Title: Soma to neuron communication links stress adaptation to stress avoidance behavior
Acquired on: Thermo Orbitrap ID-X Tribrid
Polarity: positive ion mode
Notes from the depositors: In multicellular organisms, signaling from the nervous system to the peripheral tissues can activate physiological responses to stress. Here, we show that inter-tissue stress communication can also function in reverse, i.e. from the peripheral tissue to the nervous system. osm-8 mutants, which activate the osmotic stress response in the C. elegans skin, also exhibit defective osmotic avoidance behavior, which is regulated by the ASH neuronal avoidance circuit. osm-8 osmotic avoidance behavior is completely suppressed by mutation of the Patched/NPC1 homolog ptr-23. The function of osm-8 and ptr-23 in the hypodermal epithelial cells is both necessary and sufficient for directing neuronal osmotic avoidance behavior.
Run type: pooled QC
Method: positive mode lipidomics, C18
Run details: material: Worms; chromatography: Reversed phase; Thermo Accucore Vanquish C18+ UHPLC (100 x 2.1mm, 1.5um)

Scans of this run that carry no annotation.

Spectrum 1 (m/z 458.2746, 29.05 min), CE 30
88.1117:1.00; 121.1302:0.53; 296.8640:0.45; 337.1660:0.64

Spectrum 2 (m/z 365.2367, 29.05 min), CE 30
59.0602:1.00; 59.8618:0.75; 62.6200:0.85; 66.6399:0.71; 68.5886:0.76; 103.8223:0.78; 104.9925:0.82; 191.4466:0.77

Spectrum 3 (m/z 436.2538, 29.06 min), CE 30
62.0790:0.88; 74.0967:0.96; 81.9392:0.78; 97.0645:0.90; 111.0796:1.00

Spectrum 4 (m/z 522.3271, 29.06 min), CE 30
97.0645:1.00; 99.0440:0.90; 102.1278:0.79; 113.0597:0.94; 123.0802:0.80; 195.8543:0.69; 389.6747:0.73

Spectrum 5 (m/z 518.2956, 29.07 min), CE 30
88.1119:1.00; 143.8729:0.71; 322.1209:0.96; 508.8559:0.92

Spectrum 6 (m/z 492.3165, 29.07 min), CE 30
55.7386:0.71; 74.0965:0.78; 88.1122:1.00; 115.0747:0.80; 141.6227:0.78; 202.4103:0.81

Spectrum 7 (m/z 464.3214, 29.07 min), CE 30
58.9233:0.83; 60.0357:0.79; 88.1121:1.00; 234.1192:0.83

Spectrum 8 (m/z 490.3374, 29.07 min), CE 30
59.0604:1.00; 88.1120:0.99; 97.0647:0.64; 115.0753:0.50; 316.7388:0.41

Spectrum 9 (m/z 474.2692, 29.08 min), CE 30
59.0603:0.80; 88.1118:1.00; 102.1280:0.62; 107.0977:0.54; 333.8641:0.64

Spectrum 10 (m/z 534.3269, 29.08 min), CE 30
58.9312:0.78; 59.0602:0.83; 65.9384:0.79; 88.1120:1.00; 89.0638:0.93; 99.0442:0.84; 474.4705:0.87

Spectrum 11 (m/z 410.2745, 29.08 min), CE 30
72.0727:0.73; 89.1742:0.74; 101.0597:1.00; 163.6737:0.78; 234.9561:0.73

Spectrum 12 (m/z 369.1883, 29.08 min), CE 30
50.9677:0.92; 53.0515:0.98; 68.9871:0.90; 129.9336:1.00

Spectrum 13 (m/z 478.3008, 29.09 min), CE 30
78.9751:0.57; 97.0648:1.00; 99.0440:0.94; 105.0510:0.53; 137.9830:0.52; 166.8021:0.49; 195.8587:0.58

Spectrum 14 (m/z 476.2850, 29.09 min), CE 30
52.0734:0.42; 88.1119:1.00; 123.0808:0.51; 155.8512:0.47; 186.9319:0.53

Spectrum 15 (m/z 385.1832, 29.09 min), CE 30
88.1114:0.75; 97.0648:1.00; 109.0654:0.88; 123.0421:0.82

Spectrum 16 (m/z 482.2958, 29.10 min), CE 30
97.0646:1.00; 106.1124:0.79; 145.9602:0.81; 277.0814:0.88; 407.6926:0.73

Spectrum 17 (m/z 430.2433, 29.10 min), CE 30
51.5825:0.27; 74.0966:0.33; 78.7951:0.26; 84.2789:0.28; 84.4415:0.27; 88.1120:1.00; 176.5869:0.26; 255.4657:0.30; 295.6177:0.32; 319.0980:0.27

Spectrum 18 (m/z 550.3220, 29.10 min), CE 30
84.6488:0.70; 84.6960:1.00; 101.3585:0.89; 124.1770:0.76; 128.6361:0.75; 139.1354:0.78; 141.8876:0.73; 410.5054:0.75

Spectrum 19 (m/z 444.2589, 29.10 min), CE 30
74.0961:0.57; 88.1118:1.00; 90.8173:0.38; 94.1553:0.40; 100.9632:0.40; 119.4786:0.54; 136.3699:0.46; 251.4941:0.46

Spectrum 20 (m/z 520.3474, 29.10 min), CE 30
59.0604:0.67; 79.9967:0.64; 88.1118:1.00; 112.9198:0.60; 355.3414:0.68

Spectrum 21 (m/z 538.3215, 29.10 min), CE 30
78.3296:1.00; 92.1107:0.96; 99.0014:0.96; 420.6440:0.99

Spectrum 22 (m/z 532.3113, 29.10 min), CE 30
59.0605:0.46; 59.8976:0.50; 80.0646:0.49; 86.0009:0.55; 88.1121:1.00; 153.8170:0.53; 199.8239:0.49; 257.9279:0.47; 293.9905:0.59

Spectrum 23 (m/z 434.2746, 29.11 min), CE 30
74.0964:1.00; 88.1122:0.79; 97.0644:0.63; 103.8717:0.35; 190.0079:0.41; 206.2258:0.36; 303.7210:0.39

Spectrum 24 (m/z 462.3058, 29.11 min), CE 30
88.1119:1.00; 97.0645:0.83; 180.1028:0.56; 188.0977:0.51; 445.1607:0.60

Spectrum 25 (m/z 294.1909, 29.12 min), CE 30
159.0934:0.93; 239.1692:0.97; 279.7505:1.00

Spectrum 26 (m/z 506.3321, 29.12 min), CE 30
88.1121:1.00; 97.0654:0.44; 171.8291:0.37; 335.3062:0.37

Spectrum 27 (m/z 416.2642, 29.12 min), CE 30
53.1262:0.33; 61.1509:0.33; 74.0961:0.35; 85.5516:0.29; 88.1121:1.00; 92.1436:0.33; 294.1150:0.35

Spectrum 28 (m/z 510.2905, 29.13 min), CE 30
82.4069:0.95; 89.9037:0.88; 100.3835:1.00; 135.2710:0.89; 200.5063:0.84; 297.5883:0.87

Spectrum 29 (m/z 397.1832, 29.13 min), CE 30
123.0804:1.00; 343.8514:0.81; 390.1960:0.87

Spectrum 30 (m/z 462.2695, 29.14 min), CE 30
88.1118:0.94; 99.0440:1.00; 102.1273:0.87; 310.9179:0.51

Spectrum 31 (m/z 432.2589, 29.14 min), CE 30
50.1124:0.22; 63.5483:0.23; 74.0964:0.29; 81.6832:0.22; 88.1119:1.00; 99.0436:0.44

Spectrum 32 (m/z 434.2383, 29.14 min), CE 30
74.0963:0.86; 88.1120:1.00; 99.0438:0.52; 154.9455:0.41; 157.1678:0.34; 165.9421:0.38; 392.3408:0.36

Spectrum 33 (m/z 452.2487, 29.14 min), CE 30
63.5026:0.79; 66.2148:0.85; 88.1244:0.71; 88.7393:0.78; 89.5011:0.77; 90.7800:0.80; 97.0648:0.85; 165.2305:1.00; 429.5353:0.81

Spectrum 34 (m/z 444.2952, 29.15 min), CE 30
75.1229:0.52; 88.1120:1.00; 240.8726:0.54; 395.3232:0.48

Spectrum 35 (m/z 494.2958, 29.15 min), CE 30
59.0599:0.85; 60.0808:0.97; 123.0798:1.00; 193.0260:0.90; 340.3976:0.94

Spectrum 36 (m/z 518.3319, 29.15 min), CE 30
67.9657:1.00; 67.9703:0.98; 143.1688:0.92; 394.4570:1.00

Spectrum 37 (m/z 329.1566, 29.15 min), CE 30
73.8494:1.00; 113.0607:0.80; 125.7744:0.85; 246.4482:0.85; 250.4607:0.83

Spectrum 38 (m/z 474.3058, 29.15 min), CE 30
51.8697:0.35; 52.1785:0.44; 88.1119:1.00; 132.5446:0.41; 204.3793:0.40; 282.2989:0.39; 307.9266:0.42

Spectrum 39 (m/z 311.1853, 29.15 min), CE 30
89.7755:1.00; 211.3456:0.97; 240.0632:0.97

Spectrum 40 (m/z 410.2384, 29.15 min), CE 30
77.1300:0.90; 88.1120:1.00; 389.0299:0.81

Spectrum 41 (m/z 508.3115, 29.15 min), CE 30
88.1115:0.80; 115.0751:1.00; 123.0804:0.91; 178.0785:0.89

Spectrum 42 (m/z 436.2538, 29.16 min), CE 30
59.0604:0.84; 74.0959:0.95; 77.8754:0.67; 97.0643:1.00; 175.9691:0.75; 208.0910:0.74; 253.7629:0.66

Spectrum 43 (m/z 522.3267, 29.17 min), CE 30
55.7050:0.77; 59.0606:0.76; 76.2729:0.91; 107.7694:0.94; 119.9743:0.83; 123.0801:1.00; 197.4486:0.81

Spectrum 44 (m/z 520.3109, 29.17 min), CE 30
57.3559:0.46; 88.1119:1.00; 110.5102:0.47; 151.4027:0.60; 153.6728:0.49; 160.4513:0.53; 176.3592:0.49; 227.8022:0.57

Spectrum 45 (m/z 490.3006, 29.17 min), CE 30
88.1120:1.00; 123.0803:0.45; 128.9602:0.50; 171.0289:0.41

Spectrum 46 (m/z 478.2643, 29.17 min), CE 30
59.0603:1.00; 88.1116:0.60; 97.0646:0.66; 99.0440:0.90; 123.0810:0.63; 290.8519:0.51; 392.0554:0.47

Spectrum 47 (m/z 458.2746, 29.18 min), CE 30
50.4221:0.44; 56.6145:0.40; 88.1120:1.00; 104.1913:0.37; 129.4508:0.36; 178.5063:0.37; 181.9219:0.46; 218.2866:0.39

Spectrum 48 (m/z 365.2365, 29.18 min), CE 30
57.5536:0.74; 58.7739:0.76; 59.0604:0.93; 62.3646:0.85; 78.6049:0.78; 221.4677:1.00; 246.4612:0.81

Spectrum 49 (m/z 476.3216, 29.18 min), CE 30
59.0601:0.83; 75.9827:0.73; 88.1117:0.84; 97.0650:1.00; 99.0436:0.74; 111.0802:0.76; 176.9275:0.83; 240.8325:0.87

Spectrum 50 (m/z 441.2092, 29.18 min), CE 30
61.7147:0.86; 65.3125:0.98; 98.5767:1.00; 159.9962:0.87; 212.5566:0.92

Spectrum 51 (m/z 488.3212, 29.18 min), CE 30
59.0606:0.42; 74.0963:0.46; 88.1118:1.00; 99.0440:0.57; 158.1363:0.48

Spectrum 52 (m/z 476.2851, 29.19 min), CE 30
74.0965:1.00; 74.9761:0.71; 88.1122:0.91; 99.0436:0.89; 298.9604:0.67

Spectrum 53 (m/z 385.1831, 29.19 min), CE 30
88.1116:1.00; 97.0648:0.61; 109.0649:0.96

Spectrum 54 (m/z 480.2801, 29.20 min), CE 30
53.5074:0.85; 61.8786:0.99; 62.4079:0.88; 115.5206:0.93; 194.1359:0.97; 288.3656:1.00

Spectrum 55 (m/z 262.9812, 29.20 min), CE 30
52.0196:0.22; 52.7558:0.19; 56.4683:0.19; 67.8038:0.22; 103.2780:0.18; 104.9921:1.00; 202.2897:0.20

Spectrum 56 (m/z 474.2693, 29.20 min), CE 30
51.4030:0.64; 60.2640:0.65; 69.4141:0.75; 74.1619:0.56; 88.1116:1.00; 127.9470:0.56; 263.5280:0.71; 314.8255:0.59

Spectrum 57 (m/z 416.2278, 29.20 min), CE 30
80.9569:0.38; 88.1120:1.00; 224.8385:0.39; 308.3634:0.44; 317.6840:0.49; 384.9492:0.43; 392.7260:0.43

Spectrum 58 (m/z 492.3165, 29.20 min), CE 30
59.0602:1.00; 136.0754:0.47; 169.0852:0.58; 215.0146:0.53; 231.7879:0.62; 378.3767:0.50

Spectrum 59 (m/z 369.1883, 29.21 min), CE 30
50.2661:0.89; 78.1800:0.90; 85.5431:0.94; 88.6942:0.87; 138.6732:1.00

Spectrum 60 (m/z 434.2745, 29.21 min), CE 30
59.0603:0.73; 74.0964:0.74; 88.1123:1.00; 97.0645:0.61; 99.0446:0.51; 202.8953:0.40

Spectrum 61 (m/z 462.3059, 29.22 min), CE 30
88.1120:1.00; 97.0649:0.47; 99.0442:0.58; 102.1278:0.61; 123.0804:0.50; 405.7617:0.49

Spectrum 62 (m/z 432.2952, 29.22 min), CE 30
59.0602:0.35; 74.0966:0.33; 88.1121:1.00; 113.0598:0.37; 183.8116:0.26

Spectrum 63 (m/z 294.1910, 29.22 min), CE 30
57.3824:0.91; 95.3554:0.91; 105.1326:0.91; 105.5241:0.97; 286.6404:1.00

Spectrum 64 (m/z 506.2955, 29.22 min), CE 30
88.1121:1.00; 113.0607:0.33; 192.8800:0.36; 391.8385:0.33

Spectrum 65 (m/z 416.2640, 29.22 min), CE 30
57.6717:0.61; 59.6417:0.60; 63.3201:0.62; 72.4970:0.64; 74.0963:0.74; 86.3543:0.62; 88.1117:1.00; 101.7791:0.65; 157.4139:0.54; 191.3250:0.56

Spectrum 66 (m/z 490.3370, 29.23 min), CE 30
55.0447:0.27; 59.0603:0.39; 88.1121:1.00; 97.0648:0.38; 115.8729:0.32; 123.0800:0.28; 403.7181:0.29; 457.7824:0.25

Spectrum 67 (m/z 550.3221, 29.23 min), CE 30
88.1116:1.00; 116.9328:0.66; 131.8803:0.58; 207.2469:0.73

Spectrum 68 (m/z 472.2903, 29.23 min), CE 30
64.5540:0.77; 88.1119:1.00; 203.3021:0.65; 341.2213:0.63

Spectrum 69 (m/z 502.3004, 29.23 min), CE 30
76.9548:0.54; 88.1121:1.00; 99.0440:0.60; 136.0866:0.63; 298.1567:0.55; 338.6944:0.54

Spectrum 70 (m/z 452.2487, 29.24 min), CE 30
54.2103:1.00; 134.7009:0.87; 233.8916:0.93; 279.5968:0.87; 297.3436:0.89

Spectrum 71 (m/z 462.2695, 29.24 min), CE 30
58.8913:0.35; 88.1120:1.00; 90.0801:0.32; 97.0648:0.52; 102.1277:0.59; 195.0049:0.33; 220.0429:0.31; 408.0502:0.32

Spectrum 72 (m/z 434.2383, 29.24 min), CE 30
58.9874:0.40; 74.0965:0.87; 88.1119:1.00; 97.0637:0.35; 113.0597:0.43; 216.9703:0.34; 259.1914:0.30

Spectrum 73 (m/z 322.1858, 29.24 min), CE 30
56.9752:0.95; 57.0334:1.00; 65.3921:0.87; 65.6311:0.83; 86.0690:0.94; 312.5702:0.85

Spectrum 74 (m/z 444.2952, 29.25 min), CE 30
88.1121:1.00; 218.8448:0.71; 227.8962:0.70; 372.0157:0.69

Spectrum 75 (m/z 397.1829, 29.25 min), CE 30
57.2377:0.89; 59.4622:1.00; 86.7283:0.95; 159.7346:0.93; 164.2003:0.84; 283.4705:0.95; 329.3773:1.00

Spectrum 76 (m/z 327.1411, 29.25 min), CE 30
55.9704:0.91; 69.6273:0.85; 79.2371:0.77; 80.5693:0.78; 82.3910:0.83; 121.0340:0.78; 166.2475:1.00

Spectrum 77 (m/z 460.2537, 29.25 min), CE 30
59.0604:0.56; 88.1119:1.00; 208.8599:0.37; 211.0303:0.37

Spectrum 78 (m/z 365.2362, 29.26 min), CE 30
71.8164:0.90; 129.3677:1.00; 257.2973:0.98

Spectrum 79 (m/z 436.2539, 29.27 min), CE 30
74.0965:0.87; 99.0443:1.00; 121.0487:0.93; 283.6884:0.80; 341.8730:0.82

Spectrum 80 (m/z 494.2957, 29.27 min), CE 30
97.0650:1.00; 99.0440:0.69; 277.1343:0.72; 280.9831:0.67; 328.0006:0.72; 388.2500:0.63

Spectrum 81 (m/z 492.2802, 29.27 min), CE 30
63.9326:0.71; 66.0004:0.71; 123.0806:1.00; 189.9799:0.66; 224.1804:0.64

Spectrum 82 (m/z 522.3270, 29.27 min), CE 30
88.1118:1.00; 123.0805:1.00; 158.1991:0.70; 307.1422:0.65; 468.9065:0.64

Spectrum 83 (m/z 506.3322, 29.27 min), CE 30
88.1121:1.00; 123.0800:0.51; 176.1817:0.32; 335.9025:0.32; 449.6777:0.36

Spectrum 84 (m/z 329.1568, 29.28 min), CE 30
63.9938:0.91; 68.0290:0.98; 120.8922:0.98; 305.1866:1.00

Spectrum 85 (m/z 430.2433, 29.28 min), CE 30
54.8035:0.37; 66.3315:0.34; 88.1121:1.00; 97.2693:0.29; 137.5675:0.31; 162.2896:0.32

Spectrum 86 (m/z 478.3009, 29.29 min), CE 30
59.0601:0.71; 62.9533:0.50; 74.0963:0.53; 97.0647:0.56; 99.0436:1.00

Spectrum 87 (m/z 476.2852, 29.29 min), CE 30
59.0603:1.00; 74.0964:0.95; 88.1120:0.72; 92.9324:0.50; 121.1011:0.66; 123.0813:0.62; 185.8631:0.53; 341.0831:0.72

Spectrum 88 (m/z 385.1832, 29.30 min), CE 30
59.0602:0.93; 97.0648:1.00; 123.0409:0.65; 255.1224:0.78

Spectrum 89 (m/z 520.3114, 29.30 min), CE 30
91.0054:0.83; 97.0650:0.85; 99.0440:1.00; 333.9894:0.71

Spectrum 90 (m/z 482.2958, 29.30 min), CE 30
89.9683:0.89; 123.0803:0.94; 268.2089:1.00; 383.1378:0.84

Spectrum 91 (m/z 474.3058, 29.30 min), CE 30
54.0606:0.39; 64.0379:0.44; 88.1119:1.00; 123.0797:0.58

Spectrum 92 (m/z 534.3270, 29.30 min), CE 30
113.0581:0.78; 221.2128:0.84; 371.0725:0.87; 382.7547:1.00

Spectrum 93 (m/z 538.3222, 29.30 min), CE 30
75.6387:0.54; 99.0441:0.86; 101.0597:1.00; 105.4940:0.60; 152.6348:0.61; 192.2655:0.52

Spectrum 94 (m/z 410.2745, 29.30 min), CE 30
97.0647:1.00; 108.0310:0.78; 111.0576:0.78; 355.2498:0.70

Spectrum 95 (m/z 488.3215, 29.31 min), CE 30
65.9456:0.40; 74.0963:0.44; 88.1116:1.00; 97.0647:0.49; 101.0595:0.37; 376.0299:0.38

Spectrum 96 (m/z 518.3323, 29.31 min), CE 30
88.1121:1.00; 99.0439:0.48; 115.0374:0.49; 199.1533:0.43; 235.2816:0.45; 406.4791:0.49; 506.9250:0.46

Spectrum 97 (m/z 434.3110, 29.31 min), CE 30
59.0603:0.32; 74.0962:0.55; 88.1120:1.00; 109.0144:0.32; 139.8931:0.29; 373.2411:0.32

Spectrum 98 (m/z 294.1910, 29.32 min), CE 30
61.0664:0.92; 65.1923:0.98; 68.0145:0.95; 91.4383:1.00; 186.6150:1.00

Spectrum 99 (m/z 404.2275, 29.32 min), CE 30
70.0165:0.45; 88.1122:1.00; 284.1630:0.51; 336.9644:0.53

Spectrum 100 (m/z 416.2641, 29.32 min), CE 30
50.1686:0.33; 66.1168:0.30; 88.1121:1.00; 105.7875:0.31; 113.9171:0.29
